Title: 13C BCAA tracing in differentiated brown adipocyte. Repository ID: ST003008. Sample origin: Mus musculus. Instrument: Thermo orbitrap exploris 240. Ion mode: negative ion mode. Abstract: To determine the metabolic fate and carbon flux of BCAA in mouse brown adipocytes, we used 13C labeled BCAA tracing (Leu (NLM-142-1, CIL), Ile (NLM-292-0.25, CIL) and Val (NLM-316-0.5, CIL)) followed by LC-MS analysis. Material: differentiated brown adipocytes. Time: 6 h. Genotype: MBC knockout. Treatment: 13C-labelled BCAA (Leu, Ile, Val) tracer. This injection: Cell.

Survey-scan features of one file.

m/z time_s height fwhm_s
238.0933 359 2.8e5 6
202.0739 359 2.2e5 5
688.7906 359 1.7e5 7
102.0197 359 1.2e5 6
170.9701 359 1.2e5 5
172.0726 359 1.1e5 7
412.9569 359 1.1e5 4
132.0666 359 1.1e5 4
236.1656 359 9.8e4 6
227.0327 359 7.4e4 5
294.9031 360 7.6e5 9
235.1817 360 5.2e5 3
150.0422 360 4.1e5 6
207.0636 360 2.9e5 3
590.8137 360 1.3e5 8
190.0370 360 1.2e5 6
121.0885 361 8.0e5 8
492.8366 361 1.7e5 4
448.8464 361 1.2e5 6
592.7929 361 6.2e4 3
252.8925 362 3.4e5 6
350.8690 362 2.5e5 5
334.8384 362 2.4e5 5
394.8590 362 1.8e5 5
135.0299 362 1.8e5 11
432.8150 362 1.4e5 4
94.9806 362 1.3e5 26
160.9494 362 8.9e4 5
530.7925 362 8.3e4 6
116.9596 362 6.8e4 5
352.8671 362 6.6e4 5
532.7716 362 6.5e4 3
104.0628 362 6.2e4 3
236.8612 362 2.5e5 5
171.0662 362 1.5e5 5
296.8825 362 1.1e5 5
336.8365 362 7.2e4 5
254.8907 362 7.1e4 5
434.7943 362 6.5e4 4
474.8830 363 7.9e4 7
432.8724 363 6.8e4 6
227.0674 364 3.8e5 7
292.0611 364 3.3e5 8
376.9057 364 1.4e5 8
334.8958 364 1.3e5 8
318.8644 364 1.2e5 7
416.8410 364 6.5e4 7
162.9398 365 1.6e5 10
220.8872 365 9.6e4 8
278.9292 366 2.4e5 8
134.0473 366 2.4e5 13
236.9186 366 2.2e5 8
193.0717 366 1.1e5 4
458.9092 366 6.4e4 8
302.8904 367 7.6e4 8
167.0210 368 1.4e5 4
360.9317 368 1.3e5 9
318.9217 368 1.2e5 8
515.1026 368 1.7e5 4
400.9244 369 7.5e4 12
442.9351 369 7.0e4 12
320.9972 370 6.2e4 13
220.9446 371 1.9e5 13
103.0037 371 1.4e5 7
278.9865 371 9.3e4 13
262.9552 372 2.8e5 14
360.9891 372 1.1e5 13
524.9385 372 6.3e4 11
302.9478 373 1.5e5 12
344.9577 373 1.9e5 12
426.9611 373 1.5e5 10
193.9860 373 9.1e4 3
166.0621 373 7.6e4 6
368.9190 373 6.7e4 10
450.9224 373 6.5e4 8
402.9998 373 6.4e4 11
500.6575 373 6.3e4 4
120.0294 374 2.0e5 23
172.0251 374 1.4e5 4
508.9645 374 9.2e4 9
251.0773 374 7.9e4 8
384.9504 375 1.2e5 10
466.9538 375 9.3e4 8
442.9925 376 7.6e4 9
574.9939 376 6.4e4 7
548.9572 376 6.1e4 9
163.0248 376 6.1e4 11
223.0281 377 2.0e5 4
532.9830 377 6.7e4 7
165.0529 378 7.4e4 24
108.0124 379 5.3e5 3
306.0403 379 2.9e5 4
328.0223 379 8.2e4 4
394.0139 379 1.1e5 4
188.0023 379 7.4e4 5
459.9858 379 7.4e4 4
88.0403 380 8.9e5 3
192.9900 380 6.0e5 4
239.0142 380 3.8e5 2
518.1022 380 3.3e5 4
272.0187 380 2.3e5 4
281.9778 380 2.2e5 3
312.0114 380 1.6e5 4
286.0604 380 1.4e5 4
354.0212 380 1.3e5 4
230.0081 380 1.3e5 4
295.9800 380 1.2e5 4
148.0050 380 1.0e5 3
119.9761 380 1.0e5 3
165.0193 380 9.9e4 7
377.9826 380 9.4e4 4
436.0246 380 7.9e4 4
124.0074 380 6.4e4 3
374.0936 381 3.7e5 4
315.0809 381 1.9e5 7
130.0510 381 7.1e4 4
311.0986 381 6.8e4 4
194.9059 382 4.1e5 9
235.9536 382 2.3e5 5
116.9286 382 1.8e5 16
278.0006 382 1.3e5 5
240.0362 382 1.1e5 15
126.9051 382 1.1e5 24
246.0593 382 1.1e5 7
133.0143 382 1.1e5 6
123.9021 382 9.3e4 24
197.0429 382 8.2e4 10
313.9311 382 7.1e4 4
288.0619 382 6.8e4 5
185.0204 383 6.8e5 3
327.0465 383 2.7e5 4
409.0491 383 2.0e5 4
203.0286 383 1.7e5 5
115.0037 383 1.6e5 3
114.0197 383 1.3e5 3
213.0172 383 1.2e5 4
181.0479 383 7.2e4 5
305.0450 383 4.9e5 4
195.0510 384 7.4e5 5
286.9738 384 2.7e5 5
204.9706 384 2.3e5 5
434.9484 384 2.1e5 3
101.9809 384 1.4e5 18
352.9451 384 1.3e5 3
134.0473 385 5.2e5 9
316.0504 385 2.9e5 3
234.0474 385 1.6e5 3
458.0744 386 9.5e5 3
416.0524 386 7.9e5 4
122.0224 386 7.4e5 7
696.9893 386 6.5e5 6
143.9914 386 6.4e5 6
252.0466 386 5.7e5 5
647.9720 386 4.7e5 6
239.0772 386 4.4e5 5
565.9691 386 3.5e5 6
142.9962 386 3.0e5 10
802.9540 386 2.2e5 6
221.0667 386 2.1e5 46
554.4899 386 1.8e5 7
478.9746 386 1.8e5 5
248.9969 386 1.8e5 5
237.0616 386 1.7e5 6
320.9972 386 1.4e5 6
832.9839 387 8.9e5 3
594.9902 387 8.5e5 4
616.4968 387 8.5e5 4
586.9745 387 8.3e5 4
791.9820 387 8.0e5 4
614.9861 387 7.2e5 6
803.9623 387 6.3e5 4
575.4953 387 6.2e5 4
334.0500 387 5.0e5 5
739.5010 387 4.7e5 3
534.4935 387 4.3e5 4
498.0558 387 3.8e5 3
606.9710 387 3.4e5 5
669.4790 387 3.2e5 4
688.9737 387 3.1e5 5
845.4665 387 2.9e5 3
770.9766 387 2.9e5 3
194.9885 387 2.6e5 3
635.0150 387 2.4e5 4
860.9958 387 2.1e5 3
576.9729 387 2.0e5 5
201.0708 387 1.9e5 5
884.9565 387 1.9e5 4
413.0028 387 1.8e5 5
155.0327 387 1.8e5 6
403.0000 387 1.7e5 5
470.0224 387 1.7e5 6
335.0340 387 1.6e5 3
267.0905 387 1.6e5 7
642.9812 387 1.6e5 3
782.9577 387 1.2e5 4
299.0064 387 1.2e5 11
822.9830 387 1.1e5 5
553.9883 388 7.8e5 4
762.9609 388 7.8e5 5
553.0117 388 7.5e5 4
545.9727 388 7.2e5 6
203.0742 388 7.0e5 4
604.0153 388 6.0e5 3
873.9856 388 5.7e5 3
778.9925 388 5.4e5 4
635.9914 388 5.3e5 5
203.0865 388 5.3e5 6
171.0275 388 4.8e5 6
710.4803 388 4.6e5 4
721.9600 388 4.5e5 4
885.9660 388 4.0e5 3
512.9867 388 3.9e5 5
751.4822 388 3.9e5 4
76.2564 388 3.9e5 4
763.4630 388 3.5e5 3
331.0002 388 3.1e5 5
116.9725 388 2.6e5 4
595.4920 388 2.2e5 5
604.5151 388 2.0e5 5
82.0034 388 1.8e5 6
618.9514 388 1.8e5 6
118.9695 388 1.6e5 7
700.9548 388 1.4e5 7
388.0212 388 1.4e5 8
722.9495 388 1.3e5 7
483.9658 388 1.1e5 9
566.4704 388 9.1e4 6
532.9828 389 6.9e5 7
119.0170 389 6.8e5 6
450.9797 389 5.0e5 12
141.0251 389 4.2e5 7
639.9565 389 3.3e5 6
786.9224 389 2.4e5 6
774.9420 389 2.3e5 4
186.0383 389 2.2e5 3
740.9787 389 2.0e5 6
658.9758 389 2.0e5 6
546.4735 389 1.9e5 6
390.0001 389 1.9e5 6
815.9455 389 1.8e5 5
127.9966 389 1.6e5 5
463.9694 389 1.5e5 6
396.9711 389 1.5e5 5
720.9505 389 1.3e5 7
598.9550 390 5.1e5 8
222.0360 390 4.7e5 4
304.0392 390 4.1e5 3
504.9711 390 3.8e5 7
368.9763 390 4.7e5 13
74.0247 390 3.4e5 3
158.0434 390 2.7e5 7
72.0091 390 1.9e5 4
202.0334 390 1.8e5 8
622.9159 390 1.4e5 7
140.0331 390 1.3e5 3
536.9479 390 1.3e5 3
638.9473 390 1.1e5 8
262.0285 390 1.0e5 3
704.9192 390 1.0e5 6
236.1657 390 9.8e4 3
114.9362 390 9.2e4 3
196.0544 390 8.9e4 3
495.9463 390 8.7e4 7
286.9738 391 3.2e5 15
516.9516 391 2.9e5 14
540.9129 391 1.1e5 6
499.9111 391 1.1e5 3
581.9143 391 9.7e4 3
100.9856 391 9.5e4 7
475.9503 391 9.4e4 7
528.9321 391 9.1e4 4
556.9443 391 8.6e4 8
487.9310 391 8.1e4 6
492.0066 391 6.7e4 10
281.1079 392 5.0e5 7
204.9706 392 3.1e5 17
434.9484 392 2.5e5 10
352.9449 392 1.8e5 12
521.1019 392 1.1e5 3
220.1191 392 9.5e4 3
165.0193 393 6.2e5 4
270.9425 393 9.0e4 12
286.0604 394 1.6e5 4
265.0831 395 2.1e5 5
116.9286 397 2.9e5 17
126.9050 397 9.4e4 30
114.9363 397 6.2e4 7
172.9579 398 9.2e5 12
156.0278 398 3.3e5 4
292.0163 398 2.1e5 7
309.0400 398 1.9e5 5
196.9943 398 1.5e5 12
232.9791 398 1.4e5 12
193.0354 398 1.4e5 11
154.9474 398 1.3e5 12
195.9059 398 9.7e4 13
521.1019 398 9.7e4 4
247.9900 398 9.5e4 3
173.9574 398 8.8e4 12
296.0988 398 7.1e4 9
159.0023 398 7.0e4 3
174.9547 398 6.5e4 7
194.9059 399 6.3e5 13
232.9247 399 7.3e4 12
398.1777 399 6.8e4 6
395.1780 399 6.7e4 6
302.0731 400 2.5e5 6
131.0462 400 7.2e4 3
146.0176 401 7.1e5 4
236.9530 401 9.8e4 14
246.0593 401 8.2e4 12
315.0809 401 7.0e4 12
370.9944 401 6.3e4 5
73.0570 402 7.0e5 3
115.0401 402 3.4e5 4
102.0278 402 3.3e5 4
248.9993 402 2.2e5 4
166.9961 402 1.9e5 4
288.9919 402 9.6e4 4
331.0026 402 9.4e4 4
313.9311 402 7.8e4 12
71.0502 402 7.0e4 4
335.0670 403 9.0e4 4
166.0622 404 1.8e5 7
228.0643 404 1.2e5 3
143.0350 404 7.3e4 7
203.0561 404 7.2e4 3
164.0387 405 2.7e5 6
272.8833 405 8.3e4 12
262.9552 405 6.9e4 12
344.9577 405 6.2e4 14
246.0418 405 7.0e4 3
169.0731 405 6.8e4 7
381.0089 405 6.5e4 10
115.0034 407 9.1e5 3
286.1022 407 1.3e5 7
241.0929 407 9.5e4 3
308.0989 407 9.5e4 5
413.0528 407 7.3e4 10
189.0881 407 6.5e4 4
188.0564 408 9.5e5 3
127.0513 408 4.4e5 4
481.1641 408 4.3e5 2
167.0438 408 3.8e5 7
395.1157 408 3.5e5 4
291.1312 408 3.3e5 2
148.0719 408 3.3e5 4
483.1707 408 2.8e5 2
335.0952 408 2.2e5 4
128.0354 408 1.9e5 4
161.0091 408 1.8e5 3
417.0978 408 1.3e5 4
129.0581 408 1.3e5 4
563.1674 408 1.3e5 3
146.0590 408 1.2e5 2
477.1191 408 1.1e5 5
125.0357 408 8.9e4 3
503.1460 408 8.7e4 3
302.0454 408 8.2e4 4
361.0736 408 8.1e4 3
202.0739 408 7.9e4 6
419.1044 408 6.6e4 4
329.0871 408 6.6e4 3
479.1259 408 6.4e4 4
398.0904 408 6.3e4 3
329.1330 408 6.1e4 3
215.1401 409 4.8e5 3
319.0273 409 4.4e5 5
249.0469 409 4.0e5 7
309.0682 409 3.5e5 7
218.1502 409 1.3e5 3
397.1224 409 1.3e5 3
289.0396 409 1.1e5 7
203.0205 409 8.9e4 5
202.0726 409 7.9e4 6
337.1019 409 7.7e4 3
565.1743 409 7.6e4 3
398.1538 409 6.4e4 3
155.0018 409 7.2e5 18
118.0138 409 2.5e5 4
331.0501 409 1.6e5 7
391.0708 409 1.4e5 7
197.0068 409 6.8e4 3
74.0248 410 3.8e5 5
272.0865 411 3.7e5 4
278.0006 411 3.2e5 5
231.0598 411 2.3e5 3
105.0386 411 1.1e5 3
280.1039 411 9.4e4 5
245.0755 411 8.3e4 4
203.0285 412 1.4e5 14
119.0258 412 6.3e4 7
195.0510 413 9.2e5 5
131.0462 413 1.5e5 4
197.0333 413 1.0e5 3
182.9969 414 2.2e5 4
102.0278 414 9.4e5 4
103.0311 414 5.2e5 4
145.0507 414 2.6e5 4
295.0429 414 2.3e5 4
